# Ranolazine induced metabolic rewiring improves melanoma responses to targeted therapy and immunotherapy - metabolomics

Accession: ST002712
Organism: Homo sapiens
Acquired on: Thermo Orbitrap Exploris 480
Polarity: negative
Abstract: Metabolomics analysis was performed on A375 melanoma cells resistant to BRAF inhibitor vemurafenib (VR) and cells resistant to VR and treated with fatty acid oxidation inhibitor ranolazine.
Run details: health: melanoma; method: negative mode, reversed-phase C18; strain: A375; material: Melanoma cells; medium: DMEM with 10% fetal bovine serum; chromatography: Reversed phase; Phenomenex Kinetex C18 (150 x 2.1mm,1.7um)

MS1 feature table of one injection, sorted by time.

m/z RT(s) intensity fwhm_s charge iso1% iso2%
692.991 40 4.3e5 3 - - -
580.960 40 3.9e5 3 - - -
382.550 40 3.2e5 2 - - -
462.956 40 2.7e5 2 - - -
736.934 40 2.6e5 1 - - -
336.948 40 2.4e5 3 - - -
676.896 40 2.1e5 2 - - -
758.898 40 2.1e5 2 - - -
682.924 40 2.1e5 2 - - -
832.953 40 2.0e5 2 - - -
818.936 40 1.7e5 2 - - -
128.035 40 1.4e5 1 - - -
154.062 41 4.5e5 2 - - -
196.059 41 4.3e5 1 - - -
446.943 41 3.9e5 3 - - -
690.911 41 3.6e5 2 - - -
236.065 41 2.1e5 3 - - -
840.902 41 1.9e5 1 - - -
854.918 41 1.8e5 2 - - -
638.919 41 1.6e5 1 - - -
114.056 41 6.1e5 1 - - -
542.962 41 6.8e5 3 - - -
235.974 41 1.9e5 6 - - -
462.938 41 1.8e5 4 - - -
937.001 41 1.6e5 6 - - -
447.967 41 1.4e5 3 - - -
114.020 41 1.2e5 6 - - -
526.087 41 6.3e5 1 - - -
129.056 41 5.2e5 2 - - -
273.098 41 5.2e5 1 - - -
758.981 41 5.2e5 3 - - -
115.040 41 4.5e5 7 - - -
148.044 41 4.0e5 1 - - -
101.024 41 4.0e5 7 - - -
514.951 41 3.9e5 5 - - -
447.985 41 3.1e5 2 - - -
840.984 41 2.9e5 4 - - -
610.950 41 2.7e5 3 - - -
129.006 41 2.3e5 6 - - -
143.071 41 2.2e5 4 - - -
544.959 41 2.1e5 3 - - -
305.011 41 2.1e5 3 - - -
544.941 41 1.5e5 5 - - -
774.955 41 1.2e5 1 - - -
234.976 41 1.1e5 4 - - -
854.999 42 5.8e5 3 - - -
610.970 42 5.4e5 5 - - -
788.971 42 3.9e5 1 - - -
124.002 42 2.9e5 5 - - -
692.973 42 2.6e5 5 - - -
692.952 42 2.2e5 2 - - -
708.966 42 2.1e5 3 - - -
171.139 42 2.1e5 10 - - -
626.962 42 2.0e5 3 - - -
760.975 42 1.9e5 5 - - -
870.974 42 1.7e5 3 - - -
678.957 42 1.6e5 3 - - -
716.997 42 6.1e5 4 - - -
307.027 42 5.6e5 8 - - -
624.965 42 5.2e5 4 - - -
878.961 42 4.7e5 3 - - -
194.989 42 4.1e5 8 - - -
706.969 42 3.9e5 3 - - -
130.944 42 3.8e5 4 - - -
508.985 42 3.0e5 4 - - -
596.954 42 2.4e5 5 - - -
830.994 42 1.9e5 3 - - -
707.989 42 1.6e5 2 - - -
374.006 42 1.5e5 5 - - -
879.044 42 6.9e5 4 1 31 -
471.034 42 6.6e5 5 - - -
239.077 42 6.3e5 5 - - -
796.958 42 5.3e5 5 1 26 -
100.934 42 5.1e5 3 - - -
865.029 42 4.7e5 3 - - -
70.338 42 4.3e5 5 - - -
74.025 42 3.9e5 25 - - -
127.997 42 3.7e5 8 - - -
620.978 42 3.5e5 2 - - -
344.979 42 3.4e5 4 - - -
538.975 42 3.3e5 4 - - -
426.982 42 3.2e5 3 - - -
782.943 42 2.7e5 4 - - -
748.990 42 2.3e5 2 - - -
946.949 42 2.1e5 2 - - -
741.983 42 2.1e5 2 - - -
68.780 42 2.1e5 4 - - -
590.989 42 1.9e5 4 - - -
225.024 42 1.9e5 9 - - -
719.970 42 1.9e5 4 - - -
906.031 42 1.8e5 1 - - -
256.236 42 1.7e5 2 - - -
867.024 42 1.5e5 2 - - -
842.976 42 1.5e5 4 - - -
77.892 42 1.2e5 2 - - -
717.017 42 1.1e5 3 - - -
156.991 43 6.9e5 11 - - -
813.015 43 4.6e5 3 - - -
864.945 43 3.2e5 2 - - -
769.010 43 2.5e5 2 - - -
456.972 43 2.3e5 4 - - -
726.978 43 2.2e5 2 - - -
922.987 43 2.1e5 2 - - -
789.992 43 2.1e5 3 - - -
79.449 43 2.1e5 5 - - -
913.038 43 1.6e5 1 - - -
374.969 43 1.5e5 3 - - -
767.979 43 1.2e5 3 - - -
306.981 43 3.5e5 7 - - -
375.015 43 3.1e5 4 - - -
961.048 43 2.8e5 3 - - -
799.000 43 2.6e5 4 - - -
825.976 43 2.2e5 6 - - -
794.967 43 2.1e5 8 - - -
718.000 43 1.8e5 2 - - -
891.025 43 1.4e5 2 - - -
860.013 43 1.1e5 3 - - -
203.087 43 9.2e4 3 - - -
164.072 43 3.1e5 2 - - -
947.032 43 2.6e5 3 - - -
732.016 43 2.4e5 3 1 63 -
246.075 43 2.2e5 3 - - -
755.998 43 2.2e5 4 - - -
838.002 43 2.2e5 2 - - -
685.976 43 1.9e5 4 - - -
874.972 43 1.8e5 6 - - -
72.009 43 1.7e5 8 - - -
626.944 43 1.6e5 3 - - -
925.019 43 1.5e5 3 - - -
113.024 43 1.4e5 9 - - -
76.256 43 1.2e5 4 - - -
956.976 43 1.2e5 5 - - -
813.995 43 2.8e5 2 - - -
637.967 43 2.8e5 5 - - -
539.021 43 2.7e5 4 - - -
603.973 43 2.7e5 3 - - -
960.964 43 2.6e5 5 - - -
359.998 43 2.4e5 5 - - -
727.019 43 2.3e5 2 - - -
644.974 43 2.3e5 5 - - -
672.991 43 2.0e5 6 - - -
822.961 43 2.0e5 5 - - -
746.987 43 1.9e5 3 - - -
731.033 43 1.8e5 6 - - -
808.981 43 1.8e5 2 - - -
812.933 43 1.8e5 2 - - -
918.012 43 1.6e5 2 - - -
500.977 43 1.5e5 3 - - -
884.018 43 1.5e5 1 - - -
883.977 43 1.4e5 2 - - -
96.757 43 1.0e5 3 - - -
888.991 44 5.2e5 5 1 29 -
797.000 44 3.1e5 2 - - -
582.980 44 2.9e5 2 - - -
740.003 44 2.8e5 4 - - -
143.108 44 2.6e5 44 - - -
895.018 44 2.4e5 3 - - -
768.021 44 2.3e5 4 - - -
809.022 44 2.2e5 4 - - -
210.008 44 2.2e5 6 - - -
161.046 44 2.1e5 3 - - -
710.968 44 2.1e5 4 - - -
387.042 44 1.9e5 4 - - -
807.990 44 1.9e5 5 - - -
894.934 44 1.7e5 4 - - -
671.961 44 1.6e5 2 - - -
113.036 44 1.1e5 2 - - -
754.974 44 3.7e5 6 - - -
970.993 44 2.5e5 5 - - -
761.013 44 2.3e5 5 - - -
657.499 44 2.1e5 3 - - -
779.960 44 1.7e5 2 - - -
821.982 44 1.5e5 1 - - -
95.025 44 1.3e5 2 - - -
802.014 44 2.2e5 5 - - -
740.958 44 2.0e5 6 - - -
691.492 44 1.9e5 5 - - -
780.980 44 1.8e5 4 - - -
832.983 44 1.6e5 4 - - -
569.005 44 1.5e5 6 - - -
510.980 44 1.4e5 7 - - -
141.021 44 6.9e5 5 - - -
918.979 44 2.9e5 5 - - -
780.000 44 2.4e5 5 - - -
862.003 44 2.1e5 5 - - -
698.978 44 1.8e5 5 - - -
895.998 44 1.7e5 3 - - -
320.971 44 1.7e5 6 - - -
732.494 44 1.6e5 4 - - -
787.989 44 1.3e5 3 - - -
533.990 44 1.2e5 3 - - -
847.989 44 1.0e5 1 - - -
966.959 45 2.5e5 5 - - -
795.007 45 1.4e5 3 - - -
672.944 45 1.3e5 3 - - -
765.944 45 1.3e5 1 - - -
141.013 45 6.2e5 4 - - -
664.984 45 2.6e5 6 - - -
673.028 45 1.7e5 4 - - -
904.964 45 1.7e5 4 - - -
